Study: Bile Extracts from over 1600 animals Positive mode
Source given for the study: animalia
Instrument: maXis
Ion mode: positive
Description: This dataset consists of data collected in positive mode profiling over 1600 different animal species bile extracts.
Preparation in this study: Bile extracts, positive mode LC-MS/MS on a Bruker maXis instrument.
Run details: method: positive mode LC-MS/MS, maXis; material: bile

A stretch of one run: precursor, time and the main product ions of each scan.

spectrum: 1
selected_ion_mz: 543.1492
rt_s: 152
mz_values: [138.0326, 142.0990, 147.1128, 181.0576, 247.0146, 247.0590, 248.0534, 265.0714, 266.0726, 283.0880, 301.0373, 301.0746, 302.0891, 371.0619]
intensity_values: [6, 5, 5, 5, 7, 46, 6, 100, 18, 5, 10, 41, 9, 5]

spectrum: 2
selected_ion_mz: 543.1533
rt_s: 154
mz_values: [172.0626, 202.1081, 203.0644, 230.8460, 239.0628, 247.0255, 247.0556, 248.0617, 264.9880, 265.0650, 266.0700, 301.0104, 301.0615, 351.9546, 436.0483, 519.2251]
intensity_values: [4, 4, 5, 4, 4, 25, 78, 8, 6, 100, 20, 4, 10, 4, 6, 5]

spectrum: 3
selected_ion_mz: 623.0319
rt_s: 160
mz_values: [125.9916, 269.9358, 287.9495, 289.9411, 290.9273, 291.9318, 329.9543, 331.9523, 333.9483, 349.9609, 351.9580, 353.9537, 373.9630, 393.9713, 395.9632, 411.9806, 413.9774, 415.9727, 416.9593, 455.9865, 457.9831, 475.9924, 477.9881, 478.9823, 540.0062, 541.0073, 558.0146, 623.0333]
intensity_values: [4, 5, 5, 6, 5, 4, 4, 12, 4, 4, 10, 6, 5, 23, 4, 4, 16, 15, 4, 21, 6, 21, 34, 6, 100, 13, 30, 93]

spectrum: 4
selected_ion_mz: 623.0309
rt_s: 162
mz_values: [269.9345, 287.9477, 289.9420, 290.9294, 291.9384, 292.9249, 329.9567, 331.9542, 333.9513, 351.9568, 353.9523, 373.9626, 393.9714, 395.9610, 411.9847, 413.9739, 415.9713, 416.9593, 455.9880, 457.9817, 475.9938, 477.9894, 478.9789, 540.0048, 541.0093, 558.0162, 559.0211, 623.0316]
intensity_values: [6, 5, 8, 4, 6, 3, 5, 12, 4, 9, 6, 6, 28, 6, 4, 15, 15, 4, 21, 7, 22, 42, 5, 100, 11, 30, 4, 94]

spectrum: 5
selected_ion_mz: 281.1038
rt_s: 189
mz_values: [105.0735, 121.0332, 123.0462, 133.0678, 139.0367, 149.0250, 161.0613, 163.0431, 165.0595, 167.0346, 168.0404, 173.0957, 175.0775, 175.1074, 177.0553, 177.0859, 179.0742, 181.0532, 187.0817, 191.0814, 191.1020, 193.0899, 201.0921, 203.0697, 204.0706, 219.1029, 221.0809, 221.1165]
intensity_values: [10, 11, 12, 18, 13, 83, 15, 22, 30, 96, 11, 18, 18, 12, 69, 13, 35, 34, 19, 10, 16, 13, 25, 14, 10, 100, 19, 10]

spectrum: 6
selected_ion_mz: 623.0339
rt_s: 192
mz_values: [125.9924, 204.9767, 269.9362, 274.9321, 287.9438, 289.9423, 290.9248, 291.9421, 329.9609, 331.9575, 351.9602, 353.9512, 373.9657, 393.9716, 395.9681, 413.9731, 415.9724, 416.9612, 455.9857, 457.9836, 475.9915, 477.9881, 478.9895, 540.0054, 541.0076, 558.0162, 559.0205, 623.0330]
intensity_values: [4, 4, 5, 4, 5, 8, 5, 5, 5, 11, 11, 7, 5, 23, 5, 18, 17, 5, 18, 7, 27, 39, 4, 100, 13, 35, 4, 94]

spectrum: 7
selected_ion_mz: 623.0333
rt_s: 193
mz_values: [204.9725, 245.9393, 269.9351, 287.9473, 289.9441, 291.9378, 329.9581, 331.9525, 333.9513, 349.9634, 351.9570, 353.9576, 373.9624, 393.9707, 395.9659, 413.9781, 415.9740, 455.9879, 457.9805, 475.9930, 476.9969, 477.9888, 478.9889, 540.0050, 541.0093, 558.0153, 559.0221, 623.0328]
intensity_values: [4, 4, 4, 6, 7, 5, 4, 13, 5, 3, 10, 5, 4, 25, 4, 15, 14, 19, 7, 21, 4, 35, 6, 100, 12, 32, 4, 95]

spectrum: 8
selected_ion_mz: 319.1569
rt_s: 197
mz_values: [119.0864, 131.0890, 147.0765, 149.1024, 173.1356, 198.0862, 212.0934, 213.1028, 214.1060, 219.1339, 225.0681, 226.0753, 227.0798, 227.1190, 228.0997, 229.0977, 240.0607, 240.0880, 241.0547, 241.0969, 242.1046, 255.1111, 256.0972, 257.0981, 268.0795, 283.0749, 283.1068, 284.1113]
intensity_values: [7, 6, 8, 8, 7, 6, 17, 32, 6, 6, 9, 44, 11, 14, 9, 20, 7, 17, 6, 100, 24, 36, 56, 8, 6, 7, 24, 14]

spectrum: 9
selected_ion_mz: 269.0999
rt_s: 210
mz_values: [95.0481, 103.0700, 119.0481, 135.0484, 143.1027, 145.0697, 147.0830, 151.0409, 152.0395, 153.0527, 159.0848, 163.0446, 163.0786, 165.0389, 165.0589, 177.0692, 177.0904, 181.0828, 189.0956, 191.0750, 193.0759, 193.0923, 195.0236, 196.1088, 197.0256, 199.9821, 207.0987, 209.0746]
intensity_values: [5, 7, 5, 6, 6, 7, 6, 100, 6, 6, 5, 9, 51, 5, 10, 6, 7, 7, 7, 8, 5, 7, 5, 5, 5, 6, 5, 8]

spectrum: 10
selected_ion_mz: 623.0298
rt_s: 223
mz_values: [125.9936, 245.9388, 287.9460, 289.9420, 290.9284, 291.9413, 331.9541, 333.9498, 349.9636, 351.9549, 352.9479, 353.9543, 373.9653, 391.9782, 393.9695, 395.9653, 413.9768, 415.9678, 455.9878, 457.9837, 475.9890, 477.9891, 478.9856, 540.0067, 541.0059, 558.0159, 559.0261, 623.0319]
intensity_values: [4, 5, 6, 7, 6, 3, 14, 5, 3, 9, 4, 6, 5, 4, 26, 4, 16, 16, 20, 8, 23, 39, 4, 100, 11, 36, 6, 91]

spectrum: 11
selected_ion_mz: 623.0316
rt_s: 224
mz_values: [125.9929, 247.9292, 269.9366, 287.9451, 289.9424, 290.9283, 309.9498, 311.9451, 331.9524, 333.9511, 351.9586, 353.9509, 373.9677, 393.9693, 395.9702, 411.9817, 413.9747, 415.9698, 455.9891, 457.9836, 475.9955, 477.9908, 478.9944, 540.0067, 541.0117, 558.0170, 559.0267, 623.0310]
intensity_values: [4, 4, 5, 6, 7, 5, 4, 5, 10, 4, 8, 5, 5, 29, 5, 4, 18, 14, 20, 7, 24, 39, 5, 100, 14, 33, 5, 94]

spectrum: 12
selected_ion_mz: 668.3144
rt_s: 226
mz_values: [120.0140, 138.0225, 139.0261, 140.0156, 397.3075, 415.3188, 416.3208, 552.3259, 553.3434, 570.3452, 571.3446, 572.3560, 588.3536, 589.3621]
intensity_values: [2, 100, 5, 3, 2, 12, 3, 7, 3, 25, 11, 3, 14, 4]

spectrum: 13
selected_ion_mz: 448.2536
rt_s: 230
mz_values: [95.0898, 97.0878, 107.0455, 109.0538, 109.0996, 111.0791, 123.0810, 135.1156, 137.0946, 147.1103, 165.1613, 166.1665, 175.1457, 176.1552, 193.1599, 194.1602, 210.0973, 211.1398, 211.1734, 229.0941, 236.1937, 254.1502, 254.2130, 255.2142, 272.2191, 317.0824, 331.1598, 415.1322]
intensity_values: [28, 6, 6, 7, 16, 6, 10, 14, 6, 7, 21, 8, 24, 9, 100, 14, 7, 7, 14, 6, 10, 7, 99, 16, 8, 6, 9, 7]

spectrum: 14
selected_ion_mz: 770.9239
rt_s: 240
mz_values: [227.1461, 318.2327, 335.1765, 335.2350, 353.2396, 354.2497, 371.2494, 436.3769, 437.3907, 460.2242, 460.2540, 461.2602, 462.2605, 463.2415, 464.2727, 478.1670, 478.2600, 479.2603, 480.2187, 480.2719, 481.2765, 496.1952, 496.2714, 497.2792, 498.2642, 514.2866, 515.2784, 558.2516]
intensity_values: [10, 7, 6, 19, 7, 9, 11, 56, 16, 21, 45, 17, 22, 8, 7, 8, 66, 20, 8, 10, 11, 13, 100, 25, 8, 32, 18, 9]

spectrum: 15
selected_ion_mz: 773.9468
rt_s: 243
mz_values: [319.2408, 337.2502, 338.2544, 462.2652, 463.2694, 464.2662, 465.2661, 480.2757, 481.2790, 482.2775, 498.2866, 499.2898, 500.2881, 516.2966, 517.3011]
intensity_values: [3, 15, 4, 100, 30, 9, 2, 43, 13, 4, 29, 9, 3, 11, 4]

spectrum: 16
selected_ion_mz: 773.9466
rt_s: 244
mz_values: [319.2407, 337.2513, 338.2552, 462.2654, 463.2688, 464.2678, 480.2759, 481.2801, 482.2774, 498.2865, 499.2906, 500.2904, 516.2975, 517.3006]
intensity_values: [3, 15, 4, 100, 29, 9, 43, 13, 4, 29, 9, 3, 10, 3]

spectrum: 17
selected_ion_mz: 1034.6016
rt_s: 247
mz_values: [337.2512, 338.2550, 462.2659, 463.2692, 464.2672, 480.2761, 481.2799, 482.2786, 498.2869, 499.2905, 500.2879, 516.2972, 517.3005, 1031.5947, 1032.5983]
intensity_values: [13, 4, 100, 32, 10, 47, 16, 5, 33, 10, 3, 12, 4, 8, 5]

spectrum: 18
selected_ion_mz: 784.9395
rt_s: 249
mz_values: [319.2356, 337.2498, 338.2596, 395.2556, 413.2627, 414.2744, 462.2651, 463.2696, 464.2699, 480.2760, 481.2806, 482.2695, 484.2465, 498.2892, 499.2906, 500.2801, 502.2600, 503.2461, 516.2955, 520.2725, 521.2431, 521.2783, 522.2652, 538.2798, 539.2856, 540.2874, 544.2913, 545.2974]
intensity_values: [3, 16, 6, 4, 10, 3, 100, 35, 7, 39, 10, 4, 4, 21, 7, 2, 10, 2, 9, 23, 3, 5, 3, 99, 30, 13, 12, 3]

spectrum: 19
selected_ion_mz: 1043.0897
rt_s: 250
mz_values: [337.2530, 462.2672, 463.2681, 464.2714, 465.2744, 480.2792, 481.2815, 482.2717, 498.2857, 499.2937, 500.2873, 516.2981, 517.3004, 518.3009, 520.2654, 521.2656, 538.2805, 539.2887, 540.2830, 544.1965, 544.2922, 545.2980, 1013.5843, 1031.5970, 1032.6001, 1033.5978, 1034.6040, 1035.5885]
intensity_values: [7, 81, 22, 7, 3, 64, 21, 6, 77, 20, 8, 45, 14, 4, 5, 2, 100, 28, 12, 3, 28, 8, 4, 45, 32, 14, 4, 3]

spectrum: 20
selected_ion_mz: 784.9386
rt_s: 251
mz_values: [319.2401, 337.2001, 337.2501, 338.2573, 395.2498, 413.2652, 462.2667, 463.2697, 464.2638, 480.2734, 481.2820, 482.2753, 484.2468, 498.2878, 499.2856, 502.2623, 503.2629, 516.3004, 517.3068, 520.2690, 521.2715, 522.2638, 538.2795, 539.2836, 540.2874, 541.2837, 544.2943, 545.2961]
intensity_values: [4, 3, 16, 4, 4, 10, 100, 29, 9, 38, 12, 4, 4, 24, 6, 10, 4, 8, 3, 20, 5, 3, 96, 26, 12, 2, 22, 6]

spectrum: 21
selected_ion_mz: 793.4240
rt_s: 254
mz_values: [126.0270, 227.1420, 319.2379, 337.2514, 338.2549, 413.2658, 462.1630, 462.2666, 463.2699, 464.2260, 464.2636, 465.2660, 480.2784, 481.2859, 498.2859, 499.3029, 500.2115, 501.2119, 502.2555, 516.3015, 518.2192, 520.2376, 520.2756, 536.2390, 538.2811, 539.2887, 554.2595, 560.2692]
intensity_values: [3, 3, 3, 16, 6, 3, 3, 100, 23, 2, 6, 2, 35, 10, 20, 5, 8, 4, 4, 6, 4, 3, 5, 3, 22, 5, 4, 5]

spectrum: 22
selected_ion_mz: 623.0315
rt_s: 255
mz_values: [125.9923, 269.9376, 274.9319, 287.9457, 289.9450, 290.9277, 291.9371, 311.9455, 329.9582, 331.9538, 333.9483, 351.9609, 353.9567, 373.9652, 393.9696, 395.9651, 413.9757, 415.9716, 455.9889, 457.9846, 475.9913, 477.9890, 478.9880, 540.0063, 541.0067, 558.0175, 559.0166, 623.0316]
intensity_values: [4, 4, 4, 4, 8, 4, 5, 4, 4, 13, 5, 10, 6, 5, 25, 6, 14, 13, 22, 7, 23, 37, 5, 100, 15, 37, 4, 95]

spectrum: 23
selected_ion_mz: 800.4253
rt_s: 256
mz_values: [126.0274, 208.0623, 213.1640, 228.1478, 319.2223, 319.2415, 320.2440, 337.2496, 338.2523, 414.2795, 462.2646, 463.2015, 463.2691, 464.2604, 480.1472, 480.2688, 481.2766, 484.2570, 500.2106, 502.2591, 516.1969, 534.1659, 534.1970, 538.2753, 539.2788, 552.2072, 560.2549, 570.3358]
intensity_values: [6, 5, 7, 3, 5, 7, 5, 39, 12, 3, 100, 4, 28, 10, 3, 17, 5, 3, 3, 4, 8, 4, 5, 12, 5, 4, 6, 4]

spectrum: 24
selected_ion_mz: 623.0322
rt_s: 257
mz_values: [125.9921, 269.9354, 287.9456, 289.9451, 290.9271, 291.9382, 309.9471, 311.9490, 329.9572, 331.9541, 333.9502, 351.9597, 352.9459, 353.9549, 373.9616, 393.9710, 395.9692, 413.9758, 415.9716, 455.9859, 457.9851, 475.9933, 477.9899, 478.9856, 540.0068, 541.0102, 558.0173, 623.0325]
intensity_values: [4, 5, 5, 9, 5, 4, 4, 4, 5, 15, 4, 10, 4, 5, 4, 26, 4, 14, 14, 20, 7, 24, 43, 6, 100, 11, 34, 98]

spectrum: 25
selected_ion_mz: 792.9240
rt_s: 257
mz_values: [126.0241, 319.2395, 337.2526, 338.2428, 462.2660, 463.2686, 464.2703, 465.2509, 465.3012, 480.2787, 481.2766, 482.2804, 498.2905, 499.2974, 500.2096, 502.2595, 516.2849, 517.3043, 518.2261, 520.2714, 521.2535, 538.2803, 539.2877, 540.2802, 554.2468, 555.2583, 560.2629, 561.2592]
intensity_values: [3, 3, 19, 4, 100, 37, 10, 3, 2, 42, 12, 3, 18, 8, 5, 3, 6, 4, 2, 7, 3, 30, 7, 3, 4, 4, 7, 2]

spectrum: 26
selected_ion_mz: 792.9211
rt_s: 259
mz_values: [227.1392, 277.2134, 319.2412, 337.2532, 338.2542, 413.2816, 462.2657, 463.1736, 463.2664, 464.2623, 480.2779, 481.2823, 482.2858, 484.2479, 498.2014, 498.2859, 499.2924, 500.2122, 502.2363, 502.2639, 516.3077, 520.2665, 521.2738, 538.2789, 539.2819, 540.2814, 554.2614, 560.2639]
intensity_values: [5, 4, 5, 20, 6, 5, 100, 4, 39, 8, 39, 11, 6, 4, 3, 25, 12, 6, 5, 5, 13, 12, 5, 45, 18, 4, 4, 9]

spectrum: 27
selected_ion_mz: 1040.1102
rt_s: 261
mz_values: [462.2668, 463.2639, 464.2599, 466.2747, 480.2733, 481.2849, 482.2854, 483.2862, 498.1737, 498.2875, 499.2949, 500.2911, 501.2938, 516.2980, 517.3003, 518.2999, 520.2068, 530.2833, 538.2095, 538.2737, 539.2737, 540.2941, 1031.4763, 1031.6041, 1032.5928, 1033.5457, 1033.5940, 1034.5638]
intensity_values: [82, 34, 14, 10, 65, 24, 10, 8, 6, 100, 35, 10, 7, 91, 35, 6, 6, 7, 14, 41, 14, 12, 6, 38, 21, 10, 12, 11]

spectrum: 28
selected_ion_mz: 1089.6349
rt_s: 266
mz_values: [462.2623, 463.2778, 480.2675, 498.2843, 502.2413, 502.2993, 503.2986, 520.3069, 521.3114, 522.3221, 538.2104, 538.2808, 539.3139, 540.2801, 540.3370, 555.2187, 556.3278, 557.2689, 557.3406, 558.3335, 560.2422, 560.2820, 561.2695, 572.3575, 574.3459, 575.3360, 578.3193, 1075.5759]
intensity_values: [36, 18, 19, 18, 12, 41, 13, 100, 49, 15, 27, 78, 24, 17, 14, 8, 59, 9, 12, 15, 26, 29, 17, 11, 17, 13, 10, 13]

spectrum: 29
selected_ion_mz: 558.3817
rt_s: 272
mz_values: [126.0180, 138.0219, 149.1346, 153.0448, 159.1154, 161.1344, 163.1488, 215.1794, 250.1146, 349.2852, 351.2777, 367.3255, 369.2818, 383.2979, 457.3271, 460.4083, 461.4114, 462.4148, 474.3349, 475.3318, 478.4194, 479.4272, 480.4351, 504.3069, 520.3055, 555.2354, 556.2639, 558.3831]
intensity_values: [3, 12, 5, 6, 4, 7, 5, 3, 3, 6, 4, 6, 4, 4, 3, 100, 38, 8, 3, 6, 15, 8, 4, 5, 3, 4, 4, 17]

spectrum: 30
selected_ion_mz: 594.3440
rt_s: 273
mz_values: [95.0886, 123.1160, 142.9352, 145.1083, 147.1155, 148.0090, 161.1305, 173.1033, 173.1199, 201.1588, 215.1818, 367.3402, 381.3144, 399.3235, 415.3025, 432.2549, 456.3155, 473.3146, 474.3114, 474.3914, 475.4009, 496.2756, 496.3795, 497.3788, 522.2598, 542.2834, 558.2861, 575.2455]
intensity_values: [9, 6, 8, 7, 8, 12, 12, 7, 7, 6, 7, 12, 11, 9, 7, 6, 9, 15, 22, 100, 46, 9, 64, 11, 6, 6, 8, 6]

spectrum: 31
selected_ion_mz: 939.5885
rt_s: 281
mz_values: [353.2457, 371.2576, 381.3108, 389.2677, 399.3238, 400.3276, 401.3323, 407.2796, 417.3331, 418.3375, 419.3421, 435.3473, 479.2769, 480.2805, 497.2909, 498.2981, 515.3028]
intensity_values: [5, 3, 3, 6, 85, 26, 3, 4, 100, 31, 4, 4, 10, 3, 16, 6, 2]

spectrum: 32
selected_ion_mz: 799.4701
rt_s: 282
mz_values: [399.3236, 400.3272, 401.3307, 417.3342, 418.3385, 419.3420, 435.3466, 453.3563, 479.2795, 480.2833, 497.2909, 498.2971, 499.2945, 515.3021, 533.3115]
intensity_values: [58, 18, 3, 100, 30, 4, 5, 2, 10, 3, 26, 8, 3, 4, 3]

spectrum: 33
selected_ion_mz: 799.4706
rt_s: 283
mz_values: [381.3156, 399.3237, 400.3272, 401.3298, 417.3345, 418.3376, 419.3405, 435.3447, 453.3551, 479.2813, 480.2845, 497.2926, 498.2971, 499.2920, 515.2986, 533.3138]
intensity_values: [2, 52, 15, 3, 100, 30, 4, 5, 2, 15, 5, 29, 8, 3, 4, 4]

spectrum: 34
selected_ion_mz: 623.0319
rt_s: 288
mz_values: [269.9349, 274.9313, 287.9476, 289.9445, 290.9262, 291.9354, 311.9480, 329.9574, 331.9528, 333.9494, 351.9588, 352.9443, 353.9550, 373.9631, 393.9703, 395.9637, 413.9766, 415.9732, 455.9880, 457.9848, 475.9931, 477.9886, 478.9887, 540.0054, 541.0082, 558.0159, 559.0159, 623.0318]
intensity_values: [4, 4, 5, 7, 5, 3, 3, 3, 12, 4, 10, 4, 4, 4, 23, 5, 15, 14, 19, 7, 25, 37, 5, 100, 12, 34, 4, 97]

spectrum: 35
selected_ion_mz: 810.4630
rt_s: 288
mz_values: [279.1920, 381.3105, 382.3253, 399.3226, 400.3280, 417.3347, 418.3384, 439.3174, 453.3550, 457.3251, 458.3376, 470.3901, 475.3371, 476.3410, 477.3507, 479.2778, 480.2887, 481.2887, 497.1977, 497.2917, 498.2979, 499.2982, 515.3016, 533.3156, 537.2940, 555.3003, 556.2936, 557.2944]
intensity_values: [5, 7, 5, 59, 16, 78, 28, 7, 4, 31, 8, 7, 100, 21, 6, 24, 11, 4, 5, 44, 17, 5, 6, 5, 3, 32, 11, 3]

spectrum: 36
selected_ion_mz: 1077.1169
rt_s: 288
mz_values: [399.3221, 400.3267, 417.3358, 418.3361, 435.3459, 457.3297, 470.3924, 475.3382, 476.3517, 479.2772, 480.2836, 497.2926, 498.2921, 499.2967, 515.3016, 522.3253, 533.3125, 550.3387, 555.2967, 556.2882, 967.6617, 968.6666, 985.6732, 986.6584, 987.6646, 1007.6523, 1008.6620, 1065.6287]
intensity_values: [31, 13, 80, 22, 13, 20, 17, 54, 10, 29, 14, 100, 27, 10, 18, 10, 38, 19, 44, 11, 11, 9, 33, 17, 10, 41, 17, 17]

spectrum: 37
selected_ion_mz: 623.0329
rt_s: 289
mz_values: [269.9360, 287.9479, 289.9422, 290.9280, 291.9402, 311.9470, 329.9586, 331.9542, 333.9467, 351.9576, 352.9427, 353.9524, 373.9613, 391.9742, 393.9703, 395.9662, 413.9781, 415.9728, 455.9874, 457.9832, 475.9925, 477.9891, 478.9862, 540.0063, 541.0060, 558.0169, 559.0224, 623.0319]
intensity_values: [5, 5, 8, 4, 5, 4, 5, 14, 5, 9, 4, 4, 4, 4, 25, 5, 16, 13, 21, 8, 24, 43, 5, 100, 12, 35, 4, 97]

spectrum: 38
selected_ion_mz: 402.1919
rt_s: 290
mz_values: [105.0686, 112.0401, 119.0867, 121.0041, 130.0529, 131.0452, 133.1044, 143.0958, 147.0975, 152.0700, 161.1218, 162.0263, 163.1126, 163.1431, 175.1489, 185.1331, 187.1422, 199.1474, 212.0379, 213.1295, 213.1652, 237.1255, 238.1550, 255.1392, 267.1190, 292.0462, 383.2956, 400.3344]
intensity_values: [7, 14, 7, 8, 100, 8, 13, 6, 6, 6, 8, 20, 5, 5, 14, 5, 5, 9, 10, 13, 8, 5, 5, 11, 8, 6, 8, 6]

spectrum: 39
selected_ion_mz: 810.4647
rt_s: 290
mz_values: [130.0510, 279.1963, 399.3235, 400.3299, 401.3080, 402.1982, 417.2466, 417.3313, 418.3372, 439.3192, 457.3304, 458.3368, 470.3905, 475.3385, 476.3403, 479.2827, 480.2816, 481.2901, 497.2920, 498.2919, 499.2840, 504.3121, 515.2922, 516.3024, 533.3202, 537.2882, 555.2923, 556.2968]
intensity_values: [5, 10, 64, 19, 6, 5, 6, 70, 20, 8, 25, 8, 5, 100, 20, 29, 10, 6, 58, 13, 9, 6, 6, 5, 6, 6, 21, 10]

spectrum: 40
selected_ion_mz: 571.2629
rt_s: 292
mz_values: [137.0480, 147.1097, 187.1284, 241.1759, 244.9863, 251.1811, 253.1953, 262.1174, 264.1125, 268.2124, 271.2115, 286.2269, 379.2926, 399.3293, 455.2766, 457.2999, 473.2959, 475.3413, 476.3506, 489.3654, 491.2546, 491.3168, 515.3117, 516.3190, 535.2315, 553.2506, 554.2640, 571.2595]
intensity_values: [3, 4, 3, 4, 3, 5, 4, 3, 3, 3, 5, 3, 3, 3, 3, 3, 3, 18, 3, 3, 3, 5, 4, 3, 4, 13, 6, 100]

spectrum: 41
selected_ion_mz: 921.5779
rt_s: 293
mz_values: [253.1996, 271.2057, 353.2432, 354.2492, 355.2704, 363.3030, 371.2544, 372.2626, 381.3146, 382.3170, 399.3252, 400.3312, 401.3107, 417.3347, 418.3374, 419.3313, 461.2739, 462.2737, 479.2821, 480.2837, 481.2711, 497.2935, 498.2954, 499.2899, 515.3097]
intensity_values: [3, 2, 35, 10, 2, 5, 10, 3, 23, 8, 91, 25, 6, 100, 28, 4, 6, 5, 29, 11, 3, 34, 10, 6, 3]

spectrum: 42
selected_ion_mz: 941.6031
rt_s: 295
mz_values: [355.2633, 356.2650, 363.3016, 373.2703, 374.2751, 381.3124, 382.3134, 399.3237, 400.3272, 401.3339, 417.3344, 418.3380, 419.3412, 435.3449, 461.2695, 479.2807, 480.2830, 481.2865, 497.2922, 498.2453, 498.2943, 499.2908, 861.6436]
intensity_values: [27, 8, 3, 19, 6, 25, 7, 89, 24, 3, 100, 30, 5, 4, 3, 21, 6, 2, 25, 2, 8, 2, 2]

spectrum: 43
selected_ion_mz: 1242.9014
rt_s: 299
mz_values: [355.2626, 356.2650, 373.2722, 374.2766, 375.2734, 391.2831, 392.2887, 426.3197, 427.3232, 428.3246, 431.2759, 432.2811, 449.2854, 632.4150, 632.9138, 799.5726, 800.5800, 817.5840, 818.5865, 819.5919, 834.6111, 835.6139, 839.5659, 840.5704, 855.5321, 856.5381]
intensity_values: [25, 6, 64, 17, 2, 11, 3, 100, 28, 3, 41, 4, 3, 3, 2, 8, 4, 60, 32, 9, 10, 5, 23, 3, 5, 2]

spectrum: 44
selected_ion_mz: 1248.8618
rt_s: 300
mz_values: [355.2612, 356.2652, 373.2719, 374.2749, 426.3180, 427.3235, 431.2751, 432.2788, 433.2826, 449.2861, 817.5873, 818.5853, 819.5906, 839.5659, 840.5690, 841.5740, 855.5333]
intensity_values: [4, 2, 9, 5, 8, 6, 100, 26, 4, 6, 3, 6, 4, 51, 31, 9, 2]

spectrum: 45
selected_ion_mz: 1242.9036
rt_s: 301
mz_values: [355.2619, 356.2662, 373.2720, 374.2757, 375.2815, 391.2819, 392.2888, 426.3191, 427.3222, 428.3267, 431.2766, 432.2797, 449.2887, 632.4119, 799.5739, 800.5786, 817.5840, 818.5868, 819.5902, 834.6102, 835.6084, 839.5671, 840.5681, 855.5306]
intensity_values: [25, 6, 64, 17, 2, 11, 3, 100, 26, 4, 30, 3, 2, 2, 7, 4, 57, 29, 8, 9, 5, 16, 3, 3]

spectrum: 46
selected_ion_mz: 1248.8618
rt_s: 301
mz_values: [355.2625, 356.2623, 373.2711, 374.2750, 426.3189, 427.3209, 428.3261, 431.2753, 432.2801, 433.2831, 449.2875, 817.5901, 818.5883, 819.5938, 839.5666, 840.5708, 841.5762]
intensity_values: [6, 3, 11, 7, 12, 9, 3, 100, 26, 4, 7, 4, 6, 5, 51, 29, 9]

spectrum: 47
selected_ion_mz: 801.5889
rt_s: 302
mz_values: [213.1629, 245.1534, 337.2485, 339.2675, 341.2827, 342.2844, 355.2606, 356.2643, 357.2765, 358.2796, 359.2915, 360.2961, 373.2711, 374.2750, 375.2854]
intensity_values: [3, 3, 4, 7, 23, 4, 100, 26, 64, 16, 18, 3, 50, 13, 4]

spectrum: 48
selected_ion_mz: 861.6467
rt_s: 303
mz_values: [145.1001, 159.1189, 253.1972, 255.2085, 271.2023, 355.2623, 356.2623, 357.2769, 363.3029, 373.2733, 374.2754, 381.3148, 382.3153, 397.3033, 399.3239, 400.3267, 401.3257, 415.3208, 417.3336, 418.3373, 419.3354, 435.3463]
intensity_values: [2, 2, 4, 3, 2, 24, 5, 3, 3, 13, 3, 21, 5, 3, 100, 30, 4, 3, 97, 31, 5, 6]

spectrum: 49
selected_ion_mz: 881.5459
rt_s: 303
mz_values: [245.1508, 337.2446, 355.2611, 356.2635, 357.2670, 358.2792, 373.1943, 373.2735, 374.2741, 375.2823, 381.3101, 382.3118, 391.2743, 399.3224, 400.3259, 417.3344, 418.3339, 431.2839, 435.3400, 470.3687, 473.3207, 475.3376, 476.3421, 477.3369, 493.3570]
intensity_values: [2, 3, 75, 20, 10, 2, 3, 40, 10, 3, 4, 2, 2, 18, 7, 28, 10, 3, 2, 3, 7, 100, 20, 4, 2]

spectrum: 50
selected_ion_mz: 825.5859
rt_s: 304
mz_values: [341.2830, 342.2875, 355.2620, 356.2642, 359.2938, 360.2969, 373.2699, 374.2784, 415.2814, 417.2955, 418.2994, 431.2749, 432.2786, 433.2815, 435.3074, 449.2866]
intensity_values: [5, 4, 6, 4, 4, 3, 4, 4, 4, 35, 9, 100, 26, 5, 6, 6]

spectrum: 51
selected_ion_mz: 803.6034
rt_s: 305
mz_values: [213.1639, 227.1810, 231.1742, 241.1952, 245.1531, 323.2725, 337.2513, 341.2820, 342.2856, 343.2909, 355.2614, 356.2656, 357.2703, 359.2924, 360.2961, 361.2988, 373.2719, 374.2762]
intensity_values: [6, 3, 2, 2, 3, 3, 3, 100, 23, 3, 81, 21, 4, 69, 16, 2, 38, 10]
